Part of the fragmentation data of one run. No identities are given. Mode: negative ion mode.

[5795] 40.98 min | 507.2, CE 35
{"peakList": [[489.2, 46], [485.1, 10], [477.4, 11], [473.4, 7], [464.3, 9], [463.3, 23], [461.3, 18], [447.3, 36], [435.2, 12], [419.4, 14], [418.4, 14], [417.1, 51], [411.1, 9], [389.6, 13], [387.2, 34], [359.3, 8], [345.1, 100], [333.4, 9], [327.2, 49], [311.0, 11], [271.0, 7], [161.2, 7]]}

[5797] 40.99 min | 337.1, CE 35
{"peakList": [[191.0, 100], [173.1, 1], [163.1, 6]]}

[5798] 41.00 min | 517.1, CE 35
{"peakList": [[499.2, 100], [495.9, 40], [489.5, 10], [473.4, 77], [459.5, 14], [457.4, 67], [456.4, 22], [436.6, 53], [429.3, 39], [425.4, 16], [423.0, 39], [421.1, 12], [397.3, 44], [373.1, 36], [353.2, 32], [349.4, 13], [344.2, 20], [337.3, 51], [326.3, 21], [295.3, 12], [181.1, 12], [161.0, 10]]}

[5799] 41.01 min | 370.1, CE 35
{"peakList": [[324.1, 100], [323.2, 33]]}

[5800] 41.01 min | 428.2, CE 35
{"peakList": [[324.1, 100], [322.2, 1], [280.2, 44], [224.1, 1]]}

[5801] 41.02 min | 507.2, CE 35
{"peakList": [[488.8, 20], [475.3, 19], [471.3, 24], [464.3, 9], [463.1, 13], [461.1, 6], [447.2, 15], [425.0, 5], [419.5, 11], [417.1, 32], [402.9, 6], [389.3, 6], [387.2, 14], [378.0, 5], [363.1, 10], [361.3, 5], [346.0, 15], [345.1, 100], [327.2, 23], [301.2, 7], [284.9, 10], [272.3, 6]]}

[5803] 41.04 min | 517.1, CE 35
{"peakList": [[517.3, 37], [500.1, 54], [499.4, 63], [497.3, 35], [487.2, 45], [473.0, 56], [463.5, 39], [457.2, 51], [455.0, 24], [443.7, 24], [421.3, 28], [385.3, 74], [370.9, 26], [355.7, 29], [335.0, 28], [321.3, 30], [320.3, 26], [295.0, 50], [291.5, 23], [278.0, 100], [274.8, 54], [187.2, 38]]}

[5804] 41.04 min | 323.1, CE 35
{"peakList": [[305.2, 41], [293.2, 6], [279.1, 4], [277.2, 23], [275.1, 5], [263.0, 6], [251.1, 3], [245.1, 4], [235.1, 9], [233.1, 96], [221.1, 21], [203.1, 17], [184.9, 3], [179.0, 15], [167.0, 4], [161.0, 100], [142.9, 26], [131.0, 8], [124.9, 9], [119.0, 6], [113.0, 31], [100.9, 21]]}

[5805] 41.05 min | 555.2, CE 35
{"peakList": [[537.2, 27], [535.4, 9], [511.3, 5], [509.2, 100], [501.9, 4], [497.2, 4], [495.7, 3], [487.3, 3], [483.7, 5], [463.4, 4], [440.0, 6], [435.3, 9], [403.2, 3], [375.2, 49], [374.1, 4], [355.5, 3], [333.2, 5], [323.0, 18], [287.4, 3], [272.1, 3], [263.2, 7], [231.3, 3]]}

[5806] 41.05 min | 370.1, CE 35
{"peakList": [[326.0, 1], [324.1, 100], [323.3, 19]]}

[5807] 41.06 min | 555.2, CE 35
{"peakList": [[513.3, 2], [511.3, 100], [467.3, 3], [395.1, 2], [393.4, 1]]}

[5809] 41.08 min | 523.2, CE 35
{"peakList": [[505.3, 20], [493.3, 3], [487.3, 2], [479.4, 1], [463.2, 60], [445.0, 2], [433.3, 62], [415.5, 4], [403.3, 12], [361.2, 75], [343.1, 100], [341.0, 6], [325.3, 3], [315.3, 2], [297.0, 3], [283.4, 2], [279.2, 2], [241.2, 5], [223.0, 5], [199.1, 74], [178.9, 2], [155.1, 10]]}

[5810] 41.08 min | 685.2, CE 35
{"peakList": [[667.4, 25], [666.7, 5], [663.4, 2], [641.3, 2], [625.3, 11], [607.1, 3], [595.3, 9], [565.3, 8], [523.4, 69], [522.7, 10], [505.2, 100], [503.3, 10], [463.3, 13], [433.3, 5], [413.1, 3], [403.3, 11], [361.2, 46], [343.2, 3], [301.1, 14], [271.1, 5], [241.2, 2], [199.1, 21]]}

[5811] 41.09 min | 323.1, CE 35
{"peakList": [[305.1, 47], [293.1, 4], [279.2, 4], [277.1, 23], [275.2, 9], [263.1, 4], [235.2, 7], [233.1, 77], [221.1, 20], [215.1, 4], [203.0, 12], [196.9, 4], [179.0, 23], [166.9, 7], [160.9, 100], [159.0, 4], [143.0, 30], [131.0, 5], [125.0, 5], [118.9, 7], [112.9, 32], [101.0, 23]]}

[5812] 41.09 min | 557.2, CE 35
{"peakList": [[511.2, 100], [437.2, 1], [341.1, 1]]}

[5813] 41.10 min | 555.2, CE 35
{"peakList": [[537.4, 35], [536.4, 10], [535.4, 13], [524.3, 13], [511.2, 10], [510.1, 8], [509.1, 100], [495.3, 33], [493.3, 7], [461.2, 10], [457.4, 16], [433.4, 8], [432.4, 10], [393.3, 26], [375.3, 41], [359.1, 9], [347.4, 10], [337.9, 7], [325.1, 7], [323.2, 31], [305.3, 9], [178.9, 9]]}

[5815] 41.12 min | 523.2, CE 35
{"peakList": [[505.3, 28], [501.4, 2], [493.2, 2], [487.2, 2], [463.1, 48], [445.1, 5], [433.2, 66], [415.3, 4], [403.3, 7], [361.3, 53], [343.1, 100], [341.2, 2], [325.1, 5], [315.2, 4], [297.2, 3], [296.5, 2], [241.2, 6], [223.2, 5], [199.1, 70], [181.1, 2], [179.0, 3], [155.1, 4]]}

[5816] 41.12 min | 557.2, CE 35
{"peakList": [[538.4, 1], [511.3, 100]]}

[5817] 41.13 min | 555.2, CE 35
{"peakList": [[545.8, 6], [537.4, 7], [535.3, 5], [524.1, 3], [511.2, 5], [509.2, 100], [508.6, 13], [495.3, 7], [475.7, 7], [465.2, 9], [435.3, 3], [416.7, 3], [393.3, 18], [381.2, 4], [375.2, 33], [356.1, 3], [347.2, 6], [341.0, 3], [323.3, 21], [239.2, 3], [231.3, 5], [201.2, 3]]}

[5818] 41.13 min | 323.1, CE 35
{"peakList": [[305.2, 33], [293.1, 6], [279.1, 4], [277.1, 15], [275.1, 6], [263.1, 4], [251.0, 4], [235.1, 6], [233.0, 89], [221.2, 18], [215.1, 4], [203.1, 14], [179.0, 14], [167.0, 7], [160.9, 100], [155.0, 3], [143.0, 28], [130.9, 5], [124.9, 8], [119.0, 4], [113.0, 29], [101.0, 23]]}

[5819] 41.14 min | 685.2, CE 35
{"peakList": [[667.2, 41], [648.8, 2], [640.4, 2], [625.3, 11], [607.5, 2], [595.1, 7], [565.3, 7], [523.1, 77], [505.3, 100], [503.2, 11], [463.2, 14], [445.0, 5], [433.0, 5], [415.2, 4], [403.2, 3], [361.1, 38], [343.2, 3], [337.2, 3], [301.1, 12], [271.0, 4], [223.2, 1], [199.1, 18]]}

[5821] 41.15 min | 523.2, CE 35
{"peakList": [[505.2, 28], [487.4, 3], [463.2, 50], [445.3, 8], [433.2, 100], [415.3, 8], [403.3, 3], [361.2, 76], [343.2, 86], [341.2, 3], [325.2, 3], [315.2, 5], [297.1, 2], [279.1, 3], [261.2, 2], [241.1, 7], [235.1, 2], [223.1, 10], [199.0, 77], [179.0, 5], [161.1, 2], [155.1, 6]]}

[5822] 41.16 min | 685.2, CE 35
{"peakList": [[667.2, 34], [641.5, 2], [625.2, 12], [607.5, 3], [595.4, 4], [565.2, 8], [523.2, 66], [505.3, 100], [503.3, 5], [483.2, 2], [463.1, 14], [445.1, 2], [433.4, 4], [403.1, 4], [361.1, 37], [343.3, 2], [323.1, 2], [301.2, 10], [270.9, 3], [241.1, 3], [223.0, 2], [199.1, 8]]}

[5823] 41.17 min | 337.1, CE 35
{"peakList": [[192.0, 24], [191.0, 100], [164.0, 2], [163.0, 6]]}

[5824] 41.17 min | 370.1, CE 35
{"peakList": [[351.2, 1], [326.3, 1], [324.2, 100], [323.2, 24]]}

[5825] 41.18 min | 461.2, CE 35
{"peakList": [[425.3, 1], [415.2, 9], [401.0, 1], [371.3, 2], [299.1, 2], [281.2, 100], [237.2, 6], [179.0, 2], [171.0, 1]]}

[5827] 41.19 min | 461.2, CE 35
{"peakList": [[443.3, 1], [417.0, 2], [415.2, 11], [414.3, 1], [299.0, 1], [281.1, 100], [237.1, 4], [179.0, 1]]}

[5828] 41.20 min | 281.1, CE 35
{"peakList": [[237.1, 100], [219.2, 8], [218.5, 1], [207.2, 6], [201.0, 4], [189.0, 4], [171.2, 9], [153.1, 2], [123.0, 6]]}

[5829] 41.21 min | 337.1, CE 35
{"peakList": [[192.1, 24], [191.0, 100], [173.1, 1], [164.1, 2], [163.0, 6]]}

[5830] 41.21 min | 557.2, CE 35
{"peakList": [[540.2, 3], [529.5, 1], [528.4, 1], [527.1, 2], [522.5, 1], [521.0, 4], [514.3, 4], [512.2, 100], [498.3, 1], [495.1, 1], [490.6, 1], [486.4, 1], [438.7, 1], [420.6, 1], [404.0, 1], [396.1, 2], [394.2, 1], [338.1, 1], [333.0, 2], [281.0, 2]]}

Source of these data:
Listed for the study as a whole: food metagenome, blank sample
Acquired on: LTQ-FT (Thermo Fisher Scientific)
Sample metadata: food: Honey; organism: food metagenome
Study: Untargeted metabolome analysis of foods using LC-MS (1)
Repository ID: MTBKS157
